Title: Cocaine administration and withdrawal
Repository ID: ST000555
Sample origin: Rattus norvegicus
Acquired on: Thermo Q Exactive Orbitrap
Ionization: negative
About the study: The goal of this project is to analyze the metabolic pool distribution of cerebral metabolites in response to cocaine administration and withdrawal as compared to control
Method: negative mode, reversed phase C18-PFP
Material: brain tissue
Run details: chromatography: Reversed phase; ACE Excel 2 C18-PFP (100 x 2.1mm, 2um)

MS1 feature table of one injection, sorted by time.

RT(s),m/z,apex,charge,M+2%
365,85.0,1.0e4,-,-
365,934.8,9.0e3,-,-
365,699.0,7.8e3,-,-
365,361.3,7.3e3,-,-
365,619.1,6.8e3,-,-
365,855.7,6.8e3,-,-
365,894.8,6.5e3,-,-
365,813.3,6.4e3,-,-
365,639.4,6.2e3,-,-
365,844.4,5.7e3,-,-
366,565.6,4.4e4,1,9
366,914.7,2.7e4,-,-
366,435.1,2.5e4,1,-
366,671.7,2.3e4,-,-
366,731.7,1.8e4,-,-
366,650.7,1.6e4,-,-
366,729.7,1.5e4,-,-
366,527.3,1.5e4,1,-
366,326.7,1.4e4,-,-
366,835.5,1.3e4,-,-
366,706.6,1.1e4,-,-
366,809.6,9.7e3,-,-
366,997.2,9.3e3,-,-
366,695.4,9.2e3,-,-
366,638.6,8.8e3,-,-
366,803.7,7.6e3,-,-
366,682.5,3.1e4,-,-
366,930.2,1.9e4,-,-
366,315.2,1.8e4,1,-
366,903.6,1.6e4,-,-
366,826.1,1.4e4,-,-
366,397.1,1.3e4,-,-
366,845.6,1.2e4,-,-
366,714.7,1.1e4,-,-
366,775.5,8.3e3,-,-
366,431.1,7.7e3,-,-
366,603.5,7.4e3,-,-
366,817.1,7.4e3,-,-
366,382.5,6.9e3,-,-
366,259.3,6.5e3,-,-
366,242.3,6.5e3,-,-
366,841.0,5.9e3,-,-
366,683.0,2.6e4,-,-
366,859.4,2.5e4,-,-
366,384.6,1.9e4,-,-
366,730.5,1.8e4,-,-
366,881.9,1.6e4,-,-
366,302.3,1.5e4,-,-
366,692.8,1.3e4,-,-
366,720.7,1.2e4,-,-
366,694.6,1.1e4,-,-
366,837.5,1.0e4,-,-
366,933.2,1.0e4,-,-
366,251.1,9.5e3,-,-
366,353.5,9.1e3,-,-
366,606.6,8.9e3,-,-
367,267.3,3.9e4,1,-
367,351.4,3.1e4,-,-
367,912.3,1.9e4,-,-
367,340.7,1.8e4,-,-
367,838.6,1.0e4,-,-
367,693.7,9.9e3,-,-
367,985.4,9.8e3,-,-
367,341.3,9.4e3,-,-
367,950.2,9.3e3,-,-
367,679.5,8.5e3,-,-
367,406.5,7.7e3,-,-
367,819.1,7.2e3,-,-
367,611.4,7.2e3,-,-
367,737.7,5.9e3,-,-
367,718.6,2.7e4,-,-
367,928.9,2.0e4,-,-
367,811.6,1.6e4,1,-
367,982.0,1.4e4,1,-
367,917.3,1.3e4,-,-
367,685.4,1.2e4,-,-
367,943.1,1.0e4,-,-
367,677.5,9.8e3,-,-
367,678.5,7.7e3,-,-
367,390.4,6.2e3,-,-
367,866.2,5.8e3,-,-
368,793.6,3.5e4,1,-
368,824.1,2.1e4,-,-
368,655.5,1.5e4,-,-
368,816.1,1.3e4,-,-
368,666.3,1.0e4,-,-
368,621.0,1.0e4,-,-
368,721.5,9.2e3,-,-
368,701.9,7.7e3,-,-
368,416.1,6.9e3,-,-
368,984.5,5.7e3,-,-
368,301.3,3.9e4,-,-
368,988.3,1.3e4,-,-
368,581.2,1.3e4,1,-
368,781.6,1.3e4,-,-
368,396.3,1.2e4,-,-
368,971.9,1.2e4,-,-
368,692.4,1.1e4,-,-
368,780.3,1.0e4,-,-
368,954.9,9.6e3,-,-
368,967.4,8.9e3,-,-
368,699.2,8.2e3,-,-
368,990.8,6.6e3,-,-
368,711.5,6.1e3,-,-
369,806.5,2.0e4,-,-
369,846.6,1.3e4,-,-
369,941.6,1.0e4,-,-
369,955.5,8.8e3,-,-
369,602.8,7.2e3,-,-
369,901.3,3.9e4,-,-
369,740.5,3.9e4,1,-
369,297.3,2.1e4,-,-
369,944.0,1.4e4,-,-
369,970.0,1.2e4,-,-
369,804.8,9.5e3,-,-
369,754.6,8.1e3,-,-
369,923.8,7.8e3,-,-
369,998.7,6.2e3,-,-
369,709.6,6.2e3,-,-
369,996.4,5.6e3,-,-
370,654.4,3.2e4,-,-
370,670.9,3.0e4,-,-
370,959.0,2.7e4,-,-
370,989.4,2.6e4,-,-
370,886.6,2.1e4,-,-
370,855.6,1.8e4,1,-
370,945.5,1.4e4,1,-
370,685.8,1.3e4,-,-
370,465.5,1.3e4,1,-
370,920.0,1.1e4,-,-
370,932.3,9.8e3,-,-
370,871.7,9.4e3,-,-
370,922.3,8.8e3,-,-
370,921.3,6.1e3,-,-
370,805.6,3.7e4,-,-
370,561.6,2.1e4,-,-
370,900.5,2.0e4,-,-
370,884.1,1.5e4,-,-
370,977.2,1.2e4,-,-
370,968.2,1.0e4,-,-
370,951.2,9.5e3,-,-
370,703.0,8.0e3,-,-
370,830.4,7.9e3,-,-
370,616.9,7.6e3,-,-
370,362.4,7.0e3,-,-
370,669.6,6.7e3,-,-
370,768.6,6.5e3,-,-
370,841.0,5.9e3,-,-
370,632.8,3.5e4,-,-
370,915.4,2.1e4,-,-
370,403.4,1.8e4,-,-
370,324.5,1.3e4,-,-
370,919.3,1.2e4,-,-
370,634.9,1.2e4,-,-
370,801.3,1.1e4,1,-
370,999.7,1.1e4,-,-
370,992.1,7.7e3,-,-
370,828.6,7.4e3,-,-
370,704.7,6.4e3,-,-
370,429.2,5.7e3,-,-
370,554.5,5.7e3,-,-
371,716.6,4.3e4,-,-
371,393.4,3.3e4,1,20
371,583.6,3.2e4,1,-
371,378.8,3.1e4,1,-
371,422.5,3.1e4,-,-
371,911.8,1.7e4,-,-
371,423.3,1.5e4,-,-
371,562.6,1.3e4,-,-
371,922.9,1.1e4,-,-
371,498.8,9.7e3,-,-
371,610.2,9.5e3,-,-
371,974.8,8.8e3,-,-
371,906.1,7.9e3,-,-
371,827.5,7.6e3,-,-
371,907.6,7.5e3,-,-
371,854.8,7.3e3,-,-
371,381.3,7.0e3,-,-
371,365.3,6.1e3,-,-
371,393.0,3.5e4,1,-
371,885.5,2.5e4,-,-
371,938.2,2.2e4,-,-
371,978.4,2.0e4,1,-
371,829.5,1.9e4,-,-
371,398.5,1.8e4,-,-
371,892.1,1.1e4,-,-
371,986.9,1.0e4,-,-
371,802.5,9.5e3,-,-
371,758.3,9.2e3,-,-
371,727.9,8.9e3,-,-
371,798.6,8.9e3,-,-
371,934.2,8.3e3,-,-
371,823.5,8.3e3,-,-
371,522.9,7.4e3,-,-
371,354.7,6.7e3,-,-
371,319.3,6.3e3,-,-
371,786.6,6.1e3,-,-
372,897.3,4.4e4,-,-
372,958.5,3.9e4,-,-
372,422.8,3.1e4,1,-
